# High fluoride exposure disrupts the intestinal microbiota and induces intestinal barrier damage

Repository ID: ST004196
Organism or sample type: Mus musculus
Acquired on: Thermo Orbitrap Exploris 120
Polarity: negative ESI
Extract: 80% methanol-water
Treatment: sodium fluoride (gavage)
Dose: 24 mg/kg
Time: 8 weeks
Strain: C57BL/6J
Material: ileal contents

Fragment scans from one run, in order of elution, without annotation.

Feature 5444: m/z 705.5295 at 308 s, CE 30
-----
[116.928] 2
[211.133] 2
[293.212] 4
[294.215] 5
[295.219] 1
[313.238] 100
[314.241] 5
[391.285] 12
[465.318] 1
[471.311] 2
-----

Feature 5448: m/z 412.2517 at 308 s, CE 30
-----
[96.960] 1
[100.933] 1
[116.928] 1
[376.127] 1
[394.140] 1
[412.251] 100
-----

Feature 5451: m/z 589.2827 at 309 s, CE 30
-----
[96.960] 1
[198.864] 1
[200.859] 1
[453.230] 2
[589.281] 100
-----

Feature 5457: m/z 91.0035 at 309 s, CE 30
-----
[44.998] 100
-----

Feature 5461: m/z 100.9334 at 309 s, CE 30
-----
[99.926] 1
[100.933] 100
[101.024] 1
-----

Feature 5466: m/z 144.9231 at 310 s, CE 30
-----
[100.933] 100
[101.934] 2
[144.923] 2
-----

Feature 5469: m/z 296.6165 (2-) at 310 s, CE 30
-----
[96.960] 3
[296.616] 100
[496.273] 3
[497.280] 1
-----

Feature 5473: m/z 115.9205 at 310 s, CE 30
-----
[99.926] 5
[115.920] 100
-----

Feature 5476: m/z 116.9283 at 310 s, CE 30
-----
[99.926] 2
[116.928] 100
-----

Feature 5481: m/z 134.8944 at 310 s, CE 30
-----
[134.868] 3
[134.894] 100
[134.915] 1
[134.921] 1
-----

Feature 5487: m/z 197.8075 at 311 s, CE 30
-----
[153.128] 1
[160.842] 24
[162.839] 66
[169.123] 3
[181.830] 1
[197.808] 100
-----

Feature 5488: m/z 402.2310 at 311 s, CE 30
-----
[79.957] 1
[80.965] 1
[105.910] 1
[120.897] 1
[137.899] 1
[322.249] 1
[364.170] 2
[366.174] 1
[402.231] 100
-----

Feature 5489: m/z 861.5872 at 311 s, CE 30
-----
[152.996] 1
[389.268] 1
[471.310] 100
[472.314] 7
-----

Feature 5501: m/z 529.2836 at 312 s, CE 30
-----
[96.960] 1
[116.928] 1
[483.314] 1
[529.281] 100
-----

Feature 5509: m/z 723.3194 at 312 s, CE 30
-----
[96.960] 3
[587.266] 6
[723.318] 100
-----

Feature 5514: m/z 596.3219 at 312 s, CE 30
-----
[113.024] 1
[146.024] 3
[188.034] 1
[206.045] 1
[311.295] 5
[514.281] 1
[516.286] 1
[536.372] 2
[578.308] 4
[596.319] 100
-----

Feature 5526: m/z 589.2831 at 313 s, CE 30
-----
[96.960] 1
[453.230] 2
[589.281] 100
-----

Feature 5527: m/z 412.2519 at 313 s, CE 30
-----
[100.933] 1
[116.928] 1
[117.928] 1
[173.104] 1
[323.053] 1
[358.119] 1
[369.311] 1
[376.129] 1
[394.139] 1
[412.251] 100
-----

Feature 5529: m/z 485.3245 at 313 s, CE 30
-----
[53.919] 4
[53.922] 28
[53.926] 10
[60.993] 21
[341.248] 11
[411.288] 7
[423.289] 100
[424.294] 5
[441.300] 80
[442.304] 5
-----

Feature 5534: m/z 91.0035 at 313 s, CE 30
-----
[44.998] 100
-----

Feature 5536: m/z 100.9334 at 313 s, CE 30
-----
[99.926] 1
[100.933] 100
[100.961] 1
[101.024] 1
-----

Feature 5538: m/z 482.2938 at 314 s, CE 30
-----
[100.933] 1
[116.929] 1
[152.995] 1
[255.232] 5
[402.232] 1
[482.294] 100
-----

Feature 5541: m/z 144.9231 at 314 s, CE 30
-----
[100.933] 100
[101.934] 2
[116.928] 1
[144.923] 2
-----

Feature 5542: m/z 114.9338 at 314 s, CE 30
-----
[97.931] 2
[99.926] 3
[114.934] 100
-----

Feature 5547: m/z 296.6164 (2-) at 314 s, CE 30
-----
[96.960] 4
[134.894] 1
[279.195] 1
[296.616] 100
[496.273] 3
[497.278] 1
-----

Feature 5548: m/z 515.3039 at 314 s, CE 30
-----
[96.960] 1
[116.929] 1
[180.891] 1
[273.093] 1
[469.295] 8
[470.297] 1
[479.337] 1
[515.300] 100
-----

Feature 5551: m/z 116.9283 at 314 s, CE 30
-----
[99.926] 2
[116.928] 100
-----

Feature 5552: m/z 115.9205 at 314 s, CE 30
-----
[99.926] 5
[115.920] 100
-----

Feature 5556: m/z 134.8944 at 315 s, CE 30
-----
[134.866] 2
[134.894] 100
[134.922] 1
-----

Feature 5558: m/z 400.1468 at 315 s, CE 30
-----
[80.965] 4
[99.926] 9
[103.912] 25
[118.900] 24
[119.907] 13
[124.007] 3
[135.902] 12
[199.850] 3
[364.170] 64
[400.147] 100
-----
